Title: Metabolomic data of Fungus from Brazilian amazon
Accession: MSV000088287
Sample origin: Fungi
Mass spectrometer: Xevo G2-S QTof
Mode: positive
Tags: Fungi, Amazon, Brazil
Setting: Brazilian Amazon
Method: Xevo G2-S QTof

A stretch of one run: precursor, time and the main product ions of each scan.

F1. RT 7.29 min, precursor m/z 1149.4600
> 694.286 | 11
> 696.296 | 8
> 740.286 | 19
> 784.279 | 163
> 785.283 | 114
> 786.287 | 36
> 787.287 | 46
> 788.289 | 10
> 1149.459 | 999

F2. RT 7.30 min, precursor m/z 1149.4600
> 105.068 | 6
> 110.059 | 6
> 110.095 | 13
> 112.038 | 36
> 123.079 | 12
> 138.017 | 140
> 138.090 | 16
> 139.021 | 10
> 140.033 | 11
> 154.048 | 8
> 740.290 | 17
> 784.281 | 139
> 785.285 | 106
> 786.289 | 36
> 787.287 | 36
> 788.287 | 8
> 1149.461 | 999

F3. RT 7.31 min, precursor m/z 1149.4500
> 740.293 | 140
> 741.296 | 64
> 784.284 | 999
> 785.288 | 684
> 786.291 | 242
> 787.292 | 229
> 788.294 | 57
> 1149.466 | 362

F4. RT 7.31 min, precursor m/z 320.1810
> 112.039 | 155
> 123.080 | 94
> 138.018 | 999
> 139.020 | 62
> 140.033 | 152
> 154.048 | 62
> 234.112 | 48

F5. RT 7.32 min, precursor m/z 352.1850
> 112.038 | 63
> 123.079 | 678
> 124.073 | 43
> 124.082 | 75
> 125.058 | 46
> 160.095 | 81
> 167.068 | 60
> 182.080 | 74
> 184.095 | 385
> 185.098 | 44
> 188.090 | 179
> 192.064 | 62
> 210.075 | 999
> 211.077 | 129
> 220.058 | 83
> 220.095 | 148
> 228.085 | 635
> 229.088 | 73
> 230.100 | 110
> 238.069 | 54
> 238.105 | 63
> 256.079 | 117
> 274.090 | 42
> 288.157 | 70
> 306.168 | 391
> 307.171 | 68

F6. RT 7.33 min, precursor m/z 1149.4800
> 123.078 | 96
> 377.124 | 78
> 421.112 | 118
> 491.154 | 193
> 537.162 | 238
> 543.172 | 90
> 610.227 | 220
> 611.230 | 106
> 612.206 | 90
> 614.222 | 174
> 623.235 | 843
> 624.240 | 349
> 625.249 | 392
> 626.252 | 80
> 667.222 | 110
> 668.232 | 87
> 678.291 | 89
> 694.283 | 999
> 695.288 | 556
> 696.297 | 582
> 697.302 | 208
> 739.283 | 72
> 740.289 | 149
> 741.290 | 118
> 785.287 | 294
> 786.292 | 105
> 787.285 | 303
> 788.289 | 72

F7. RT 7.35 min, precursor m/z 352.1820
> 105.070 | 57
> 107.050 | 52
> 112.039 | 243
> 114.091 | 354
> 121.065 | 88
> 122.024 | 122
> 122.059 | 59
> 123.080 | 304
> 124.003 | 999
> 124.076 | 980
> 125.005 | 74
> 125.060 | 365
> 125.078 | 99
> 126.019 | 54
> 138.091 | 61
> 140.034 | 193
> 142.087 | 118
> 147.081 | 47
> 149.059 | 56
> 150.019 | 107
> 150.055 | 88
> 152.070 | 42
> 164.071 | 102
> 167.072 | 73
> 182.081 | 51
> 184.096 | 46
> 192.066 | 69
> 210.077 | 53

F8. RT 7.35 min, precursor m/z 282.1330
> 172.061 | 8
> 184.063 | 11
> 198.042 | 141
> 198.075 | 8
> 199.045 | 15
> 216.052 | 12
> 264.126 | 80
> 265.127 | 14
> 282.136 | 999

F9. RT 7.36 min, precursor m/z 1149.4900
> 112.040 | 107
> 123.081 | 143
> 138.020 | 999
> 139.023 | 88
> 154.051 | 80
> 377.131 | 80
> 421.122 | 105
> 491.164 | 149
> 537.171 | 149
> 610.239 | 118
> 611.244 | 70
> 614.235 | 100
> 623.247 | 567
> 624.251 | 343
> 625.260 | 282
> 626.265 | 97
> 667.238 | 97
> 678.303 | 80
> 694.298 | 726
> 695.301 | 387
> 696.311 | 460
> 697.316 | 210
> 740.302 | 114
> 741.303 | 79
> 785.302 | 159
> 786.305 | 82
> 787.302 | 234
> 788.306 | 72

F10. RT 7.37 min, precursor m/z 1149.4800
> 694.294 | 13
> 696.310 | 8
> 740.300 | 14
> 784.293 | 186
> 785.297 | 122
> 786.303 | 34
> 787.300 | 44
> 788.304 | 10
> 1149.480 | 999

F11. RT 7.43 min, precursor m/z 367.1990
> 112.040 | 68
> 123.082 | 118
> 138.020 | 999
> 138.091 | 46
> 139.023 | 288
> 140.034 | 42
> 154.051 | 88
> 198.114 | 51
> 224.094 | 72
> 225.097 | 49
> 234.115 | 79
> 235.118 | 58
> 242.105 | 60

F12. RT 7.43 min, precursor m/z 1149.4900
> 138.020 | 262
> 139.023 | 77
> 375.116 | 80
> 377.133 | 71
> 421.122 | 130
> 491.166 | 175
> 537.172 | 220
> 610.241 | 172
> 611.246 | 107
> 614.236 | 127
> 623.248 | 737
> 624.252 | 413
> 625.261 | 345
> 626.266 | 120
> 667.240 | 125
> 668.243 | 80
> 678.303 | 103
> 694.299 | 999
> 695.302 | 503
> 696.313 | 610
> 697.318 | 262
> 722.294 | 80
> 740.305 | 140
> 741.304 | 92
> 785.302 | 183
> 786.308 | 75
> 787.304 | 266
> 788.305 | 87

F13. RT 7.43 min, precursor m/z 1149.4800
> 694.298 | 11
> 740.304 | 18
> 784.295 | 190
> 785.299 | 115
> 786.304 | 37
> 787.303 | 40
> 788.306 | 10
> 1149.484 | 999

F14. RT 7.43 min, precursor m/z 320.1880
> 123.081 | 173
> 138.020 | 999
> 139.022 | 74
> 140.034 | 78
> 154.051 | 101
> 192.103 | 60
> 198.114 | 111
> 216.104 | 47
> 224.094 | 201
> 234.114 | 605
> 235.118 | 90
> 242.105 | 119

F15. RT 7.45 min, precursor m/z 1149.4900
> 110.097 | 10
> 112.040 | 29
> 123.081 | 15
> 138.019 | 166
> 138.091 | 17
> 139.022 | 16
> 154.051 | 13
> 740.299 | 13
> 784.289 | 179
> 785.295 | 113
> 786.298 | 28
> 787.298 | 46
> 1149.474 | 999

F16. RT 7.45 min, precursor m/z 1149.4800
> 740.299 | 136
> 741.302 | 67
> 784.289 | 999
> 785.294 | 689
> 786.296 | 215
> 787.298 | 236
> 788.299 | 61
> 1149.472 | 287

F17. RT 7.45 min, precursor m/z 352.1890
> 112.041 | 184
> 114.094 | 145
> 123.082 | 328
> 124.003 | 335
> 124.077 | 999
> 125.061 | 210
> 125.080 | 100
> 138.020 | 780
> 139.023 | 60
> 140.035 | 114
> 142.086 | 114
> 150.058 | 49
> 164.072 | 69
> 166.087 | 52
> 167.073 | 128
> 182.084 | 64
> 184.099 | 107
> 192.067 | 261
> 210.079 | 333
> 211.079 | 43
> 220.063 | 172
> 220.098 | 60
> 228.088 | 157
> 238.076 | 44

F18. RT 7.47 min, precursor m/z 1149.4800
> 123.078 | 40
> 366.184 | 40
> 740.287 | 138
> 741.290 | 45
> 784.277 | 999
> 785.281 | 661
> 786.283 | 216
> 787.287 | 222
> 788.284 | 48

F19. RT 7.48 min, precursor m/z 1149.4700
> 491.150 | 150
> 492.151 | 46
> 537.154 | 258
> 538.158 | 108
> 623.229 | 431
> 624.234 | 260
> 625.235 | 76
> 667.216 | 183
> 668.223 | 140
> 669.224 | 78
> 678.279 | 65
> 679.285 | 49
> 694.276 | 333
> 695.281 | 215
> 696.291 | 406
> 697.297 | 171
> 698.295 | 54
> 722.272 | 79
> 738.259 | 55
> 740.282 | 999
> 741.284 | 477
> 742.290 | 169
> 784.270 | 855
> 785.276 | 771
> 786.280 | 231
> 787.280 | 531
> 787.319 | 79
> 788.284 | 141

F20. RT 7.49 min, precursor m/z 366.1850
> 123.080 | 373
> 138.018 | 416
> 154.049 | 109
> 198.112 | 305
> 199.114 | 43
> 202.106 | 138
> 216.101 | 48
> 224.091 | 999
> 225.093 | 140
> 226.105 | 101
> 234.112 | 861
> 235.115 | 150
> 242.101 | 591
> 243.104 | 88
> 244.116 | 84
> 270.096 | 102
> 302.174 | 44
> 320.184 | 598
> 321.187 | 138
> 366.189 | 158

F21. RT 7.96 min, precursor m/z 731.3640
> 202.111 | 192
> 244.124 | 240
> 268.124 | 206
> 332.120 | 306
> 366.200 | 230
> 442.267 | 255
> 443.154 | 237
> 470.264 | 496
> 488.276 | 266
> 501.236 | 201
> 511.220 | 365
> 512.223 | 200
> 512.275 | 194
> 529.230 | 827
> 530.233 | 365
> 539.215 | 184
> 547.241 | 570
> 557.225 | 999
> 558.227 | 363
> 575.238 | 450
> 649.364 | 345
> 667.376 | 384
> 668.375 | 192
> 677.359 | 459
> 678.360 | 198
> 695.369 | 504
> 696.372 | 305
> 713.378 | 285

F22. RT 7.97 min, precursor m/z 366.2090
> 102.037 | 75
> 110.100 | 55
> 111.024 | 59
> 112.042 | 66
> 138.023 | 999
> 138.095 | 231
> 139.026 | 73
> 140.038 | 51
> 154.054 | 51

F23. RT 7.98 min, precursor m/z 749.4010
> 268.126 | 74
> 488.277 | 75
> 529.232 | 56
> 547.242 | 42
> 557.228 | 162
> 558.231 | 53
> 575.239 | 280
> 576.243 | 114
> 593.249 | 61
> 667.375 | 47
> 677.360 | 49
> 685.390 | 93
> 687.403 | 59
> 695.372 | 141
> 696.375 | 54
> 703.399 | 344
> 704.402 | 164
> 705.405 | 50
> 713.384 | 407
> 714.387 | 214
> 715.391 | 53
> 731.395 | 999
> 732.398 | 510
> 733.401 | 154
> 749.405 | 711

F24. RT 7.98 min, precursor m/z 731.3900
> 244.126 | 193
> 332.124 | 244
> 366.203 | 281
> 443.159 | 311
> 470.269 | 382
> 471.270 | 191
> 488.280 | 233
> 501.241 | 190
> 511.221 | 396
> 512.229 | 166
> 529.236 | 921
> 530.236 | 321
> 539.219 | 229
> 547.245 | 582
> 557.230 | 999
> 558.234 | 344
> 575.241 | 604
> 576.243 | 159
> 631.357 | 161
> 649.369 | 295
> 650.371 | 169
> 667.380 | 439
> 677.364 | 513
> 678.370 | 192
> 695.375 | 386
> 696.379 | 189
> 713.390 | 216
> 731.398 | 182

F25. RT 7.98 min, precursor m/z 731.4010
> 123.084 | 280
> 138.023 | 324
> 138.095 | 541
> 154.054 | 346
> 198.117 | 843
> 202.113 | 304
> 208.104 | 421
> 216.073 | 282
> 224.099 | 554
> 226.113 | 311
> 234.084 | 516
> 234.117 | 292
> 244.124 | 586
> 304.126 | 440
> 310.190 | 335
> 312.205 | 370
> 332.122 | 917
> 350.133 | 378
> 356.195 | 367
> 397.151 | 398
> 415.162 | 383
> 424.260 | 469
> 442.272 | 450
> 443.158 | 999
> 452.256 | 320
> 470.266 | 624
> 511.224 | 461
> 529.235 | 431

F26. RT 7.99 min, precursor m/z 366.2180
> 123.083 | 431
> 124.086 | 56
> 138.021 | 623
> 138.094 | 232
> 139.024 | 59
> 154.052 | 83
> 198.116 | 245
> 206.085 | 66
> 208.101 | 54
> 216.105 | 69
> 224.096 | 733
> 225.099 | 91
> 226.111 | 134
> 234.081 | 444
> 234.117 | 999
> 235.083 | 70
> 235.120 | 167
> 236.132 | 144
> 242.107 | 407
> 244.122 | 78
> 252.092 | 236
> 270.103 | 177
> 302.181 | 51
> 320.192 | 599
> 321.195 | 94
> 322.204 | 55
> 330.176 | 101
> 348.186 | 148

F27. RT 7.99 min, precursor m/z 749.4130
> 123.083 | 157
> 268.122 | 340
> 332.119 | 186
> 443.152 | 185
> 470.261 | 271
> 488.274 | 246
> 501.233 | 152
> 511.216 | 326
> 513.228 | 142
> 529.226 | 619
> 530.229 | 249
> 539.213 | 193
> 547.238 | 347
> 548.242 | 167
> 557.222 | 999
> 558.225 | 447
> 575.232 | 627
> 576.235 | 210
> 649.359 | 232
> 667.369 | 254
> 677.355 | 268
> 678.358 | 123
> 685.379 | 162
> 691.369 | 133
> 695.365 | 370
> 696.368 | 142
> 703.387 | 168
> 713.379 | 178

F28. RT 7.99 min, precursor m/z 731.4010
> 123.082 | 324
> 138.021 | 597
> 138.094 | 630
> 154.053 | 320
> 198.117 | 725
> 202.111 | 413
> 218.048 | 340
> 224.096 | 547
> 226.113 | 327
> 234.080 | 379
> 234.116 | 440
> 244.123 | 674
> 304.123 | 737
> 306.140 | 335
> 314.109 | 424
> 332.119 | 568
> 338.183 | 315
> 350.129 | 468
> 369.211 | 360
> 397.146 | 596
> 415.157 | 547
> 443.153 | 999
> 444.157 | 321
> 452.253 | 339
> 470.262 | 555
> 511.216 | 724
> 512.221 | 334
> 529.229 | 430

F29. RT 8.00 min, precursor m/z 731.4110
> 366.199 | 66
> 369.210 | 130
> 388.182 | 61
> 575.234 | 194
> 576.237 | 48
> 593.247 | 256
> 594.247 | 69
> 695.369 | 172
> 696.369 | 57
> 703.396 | 52
> 713.380 | 999
> 714.381 | 479
> 715.385 | 127
> 716.384 | 44

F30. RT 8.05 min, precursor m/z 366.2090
> 123.083 | 130
> 138.022 | 43
> 224.097 | 43
> 226.113 | 74
> 234.082 | 53
> 234.118 | 140
> 252.093 | 98
> 270.104 | 173
> 288.115 | 50
> 320.194 | 482
> 321.196 | 113
> 330.177 | 72
> 348.189 | 999
> 349.192 | 243
